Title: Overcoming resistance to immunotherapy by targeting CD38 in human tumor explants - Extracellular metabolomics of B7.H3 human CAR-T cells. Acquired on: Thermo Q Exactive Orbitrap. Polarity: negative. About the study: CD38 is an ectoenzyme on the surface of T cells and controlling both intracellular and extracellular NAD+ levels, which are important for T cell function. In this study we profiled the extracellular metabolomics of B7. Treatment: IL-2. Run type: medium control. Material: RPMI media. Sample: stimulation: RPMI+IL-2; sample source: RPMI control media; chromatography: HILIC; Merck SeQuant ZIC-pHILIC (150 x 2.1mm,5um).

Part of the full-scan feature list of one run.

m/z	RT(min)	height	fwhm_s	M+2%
176.933	12.16	3.1e5	12	-
175.937	12.16	2.9e5	11	-
275.040	12.16	2.7e5	15	-
338.854	12.16	2.7e5	15	-
302.966	12.16	2.6e5	8	-
136.940	12.16	2.2e5	13	-
176.917	12.18	1.2e6	11	-
232.883	12.18	8.0e5	14	-
314.876	12.18	7.7e5	12	-
134.916	12.18	3.9e5	13	-
272.041	12.18	3.3e5	11	-
280.890	12.18	3.0e5	9	-
333.026	12.18	2.5e5	9	-
168.981	12.18	2.2e5	11	-
195.926	12.20	1.2e6	11	-
97.959	12.20	1.1e6	9	-
236.883	12.20	7.1e5	9	-
292.894	12.20	6.7e5	9	-
191.010	12.20	6.0e5	6	-
276.875	12.20	2.5e5	9	-
221.154	12.20	1.9e5	85	-
196.885	12.20	1.9e5	14	-
314.864	12.22	9.2e5	12	22
294.179	12.22	4.7e5	86	-
191.031	12.22	4.3e5	13	-
254.903	12.22	1.9e5	13	-
288.986	12.24	1.6e6	11	7
138.970	12.24	1.6e6	11	-
96.963	12.24	6.8e5	11	-
254.894	12.24	4.5e5	12	-
391.032	12.24	3.2e5	14	-
409.043	12.24	1.9e5	17	-
217.016	12.26	5.2e5	12	-
434.812	12.26	4.0e5	13	-
272.077	12.26	3.5e5	12	-
296.972	12.26	3.4e5	11	-
85.029	12.28	1.0e6	9	-
456.807	12.28	6.9e5	17	-
212.989	12.28	6.4e5	12	-
352.832	12.28	3.7e5	15	-
310.956	12.28	2.5e5	8	-
472.781	12.28	1.9e5	15	-
293.996	12.30	1.7e6	13	-
191.028	12.30	9.7e5	14	-
230.999	12.30	5.3e5	14	-
218.944	12.34	5.9e5	7	-
362.041	12.36	1.3e6	16	-
371.974	12.36	6.0e5	9	-
238.891	12.36	2.2e5	9	-
177.004	12.38	4.2e5	18	-
216.918	12.38	1.9e5	12	-
96.969	12.40	2.2e6	54	-
205.035	12.40	3.9e5	11	-
170.993	12.40	3.7e5	13	-
270.925	12.40	2.8e5	6	-
94.993	12.40	2.3e5	11	-
388.965	12.40	2.0e5	7	-
237.124	12.42	1.2e6	174	-
175.024	12.42	5.3e5	12	-
387.057	12.42	3.0e5	13	-
207.014	12.44	5.1e5	12	-
310.988	12.44	4.0e5	11	-
137.024	12.44	3.7e5	21	-
215.019	12.44	2.0e5	15	-
365.035	12.47	3.1e5	13	-
321.046	12.49	1.5e6	12	-
380.052	12.49	1.1e6	21	-
259.045	12.49	5.6e5	13	-
251.041	12.49	2.1e5	15	-
313.137	12.49	2.1e5	13	-
285.154	12.51	6.0e5	14	-
103.003	12.51	5.7e5	15	-
277.056	12.51	3.9e5	16	-
261.025	12.55	6.5e5	14	-
305.047	12.55	5.3e5	19	-
335.062	12.57	2.9e5	45	-
317.062	12.59	8.4e5	14	-
453.088	12.63	1.9e5	28	-
313.004	12.65	3.8e5	46	-
351.037	12.65	3.6e5	19	-
244.997	12.69	2.6e5	11	-
311.001	12.71	2.7e5	9	-
291.035	12.71	2.0e5	31	-
333.046	12.73	4.7e5	25	-
286.911	12.73	3.6e5	30	-
319.030	12.81	1.2e6	13	-
208.934	12.81	1.1e6	38	-
210.931	12.81	4.3e5	40	-
159.114	12.83	5.1e5	15	-
252.924	12.85	2.1e5	25	-
390.981	12.87	2.7e5	34	-
281.052	12.87	2.3e5	12	-
320.895	12.91	2.4e5	57	-
147.030	12.93	1.9e6	15	-
307.064	12.93	2.2e5	13	-
427.053	12.95	1.9e6	15	4
426.057	12.95	4.8e5	14	-
397.043	12.97	7.9e5	29	-
379.032	12.97	7.3e5	19	-
261.025	13.03	1.0e6	20	-
